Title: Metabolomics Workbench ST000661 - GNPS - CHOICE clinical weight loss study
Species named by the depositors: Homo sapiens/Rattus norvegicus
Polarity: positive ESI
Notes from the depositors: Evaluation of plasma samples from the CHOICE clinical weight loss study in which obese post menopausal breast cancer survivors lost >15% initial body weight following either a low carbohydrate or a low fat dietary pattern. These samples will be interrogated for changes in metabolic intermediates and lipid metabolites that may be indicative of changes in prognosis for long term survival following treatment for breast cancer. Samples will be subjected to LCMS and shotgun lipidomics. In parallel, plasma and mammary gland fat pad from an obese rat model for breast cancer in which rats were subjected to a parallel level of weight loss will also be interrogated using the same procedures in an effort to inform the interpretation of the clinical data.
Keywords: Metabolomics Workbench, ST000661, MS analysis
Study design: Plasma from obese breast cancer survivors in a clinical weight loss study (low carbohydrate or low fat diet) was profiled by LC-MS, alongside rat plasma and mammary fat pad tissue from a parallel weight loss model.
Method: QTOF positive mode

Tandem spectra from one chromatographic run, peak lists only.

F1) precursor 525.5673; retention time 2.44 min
86.0988|8%
104.1087|33%
105.1117|13%
125.0005|13%
184.0737|100%
185.0762|52%
342.3086|14%
448.2905|6%
507.3638|93%
523.7144|13%

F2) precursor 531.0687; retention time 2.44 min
104.1083|9%
125.0014|37%
166.0621|15%
167.0678|8%
184.0733|100%
185.0760|47%
341.3109|9%
342.3065|16%
448.2853|5%
507.3619|35%

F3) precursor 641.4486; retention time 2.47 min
104.1080|7%
184.0727|13%
435.1325|8%
506.3616|20%
507.3649|5%
524.3706|100%
543.8470|10%
544.3468|59%
581.2989|5%
641.4489|48%

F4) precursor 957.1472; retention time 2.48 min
104.1072|6%
487.2808|11%
546.3552|39%
786.4877|4%
816.0158|24%
844.5507|3%
901.4491|3%
901.4756|3%
954.1377|4%
957.1479|100%

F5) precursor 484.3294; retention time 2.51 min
310.3081|4%
341.3054|15%
341.3288|6%
342.3077|16%
343.3120|53%
423.2794|4%
466.3113|31%
484.3316|100%

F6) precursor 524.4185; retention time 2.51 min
86.0985|6%
104.1086|28%
124.9999|8%
184.0734|100%
258.1090|4%
341.3053|9%
447.2858|4%
506.3606|55%
522.7107|9%

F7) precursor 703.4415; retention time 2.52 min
203.1409|14%
219.1738|100%
510.7648|18%
520.3792|9%
546.3647|5%
562.3162|37%
644.3536|8%
659.4090|28%
659.4420|42%
703.4381|85%

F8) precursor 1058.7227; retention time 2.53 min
104.1121|1%
506.3438|1%
524.3704|9%
546.3318|1%
546.3565|2%
562.3101|4%
776.3114|3%
844.5522|3%
895.4491|1%
1058.7186|100%

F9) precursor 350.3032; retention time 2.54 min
124.0551|2%
151.0984|5%
173.0785|6%
308.1847|4%
309.2084|50%
350.3075|100%

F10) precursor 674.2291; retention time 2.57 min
441.9840|8%
614.1788|45%
616.1777|100%

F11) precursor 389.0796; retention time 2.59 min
116.9683|32%
134.9786|4%
195.0358|100%
371.0554|19%

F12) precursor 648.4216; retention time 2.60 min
147.1160|9%
184.0732|20%
295.1108|9%
337.0244|48%
393.0886|40%
469.1203|34%
525.1824|92%
581.2429|100%
637.3126|12%
648.4210|100%

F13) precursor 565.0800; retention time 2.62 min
116.9693|3%
195.0360|32%
268.9506|7%
310.9918|8%
329.0045|13%
371.0557|100%
565.0741|3%

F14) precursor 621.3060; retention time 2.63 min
165.0307|3%
297.1229|4%
324.9053|3%
353.1892|10%
427.0164|8%
561.2093|4%
565.2341|9%
603.0286|5%
619.3588|2%
621.3126|100%

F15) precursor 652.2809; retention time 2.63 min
124.9986|4%
184.0714|100%
185.0786|9%
579.2374|20%
581.2307|11%
616.1910|4%
635.3248|17%
637.3043|39%
644.3182|4%
652.2904|21%

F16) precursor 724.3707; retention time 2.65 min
88.0775|13%
581.2455|2%
582.2441|1%
620.1595|1%
621.1945|1%
637.2979|1%
659.2831|11%
694.3144|2%
724.3729|100%

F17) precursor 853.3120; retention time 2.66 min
217.0171|32%
659.2861|60%
853.3171|100%

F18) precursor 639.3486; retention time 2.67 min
337.0246|4%
338.0269|5%
339.0295|3%
394.0908|5%
395.0935|5%
471.1258|4%
526.1828|12%
527.1857|26%
582.2461|25%
583.2501|100%

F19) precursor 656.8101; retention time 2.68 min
525.1832|9%
527.1821|8%
581.2434|45%
582.2440|12%
583.2472|30%
637.3060|100%
639.3101|79%
640.3224|5%
654.3323|9%
656.8088|19%

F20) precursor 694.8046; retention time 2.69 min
393.0818|7%
525.1702|12%
579.5375|100%
581.2433|33%
637.3022|66%
656.2736|14%
665.3434|6%
686.2709|6%
686.3054|33%
694.7969|22%

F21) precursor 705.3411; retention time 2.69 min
69.0472|27%
184.0740|4%
645.3145|21%
705.3465|100%

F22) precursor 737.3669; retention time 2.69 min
100.1144|35%
101.0707|24%
581.2372|23%
677.1076|19%
677.2049|25%
677.2673|12%
693.2673|25%
719.2901|23%
735.2719|94%
737.3600|100%

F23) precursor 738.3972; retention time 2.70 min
101.0723|3%
102.0931|5%
102.1297|2%
525.2001|3%
581.2467|19%
637.3052|48%
659.2824|4%
678.4462|2%
738.3916|100%

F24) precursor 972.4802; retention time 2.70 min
581.2435|12%
637.3051|100%
654.3307|28%
972.4835|26%

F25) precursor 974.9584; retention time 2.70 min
525.1847|4%
581.2467|18%
637.3046|100%
638.3046|4%
654.3331|13%
659.2880|61%
974.9587|58%

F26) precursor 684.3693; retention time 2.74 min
341.0212|4%
429.0752|5%
569.3978|4%
583.2439|7%
616.1735|5%
639.3114|21%
643.3109|83%
648.1613|6%
661.3248|14%
684.3679|100%

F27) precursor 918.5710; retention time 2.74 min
282.2823|5%
525.1711|7%
581.2496|24%
637.3059|79%
900.4056|3%
918.5771|100%

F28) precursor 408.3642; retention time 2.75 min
89.0608|7%
133.0859|12%
177.1081|4%
195.0361|12%
195.1155|4%
214.1528|5%
309.2112|4%
348.2328|10%
366.2498|6%
391.3413|100%

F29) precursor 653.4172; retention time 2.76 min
184.0727|20%
185.0746|4%
219.1738|8%
549.2374|5%
581.2353|4%
593.0634|3%
616.1665|3%
636.5040|3%
637.2910|7%
653.4211|100%

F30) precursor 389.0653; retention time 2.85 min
116.9683|34%
134.9783|5%
195.0359|100%
371.0547|17%
389.0644|5%
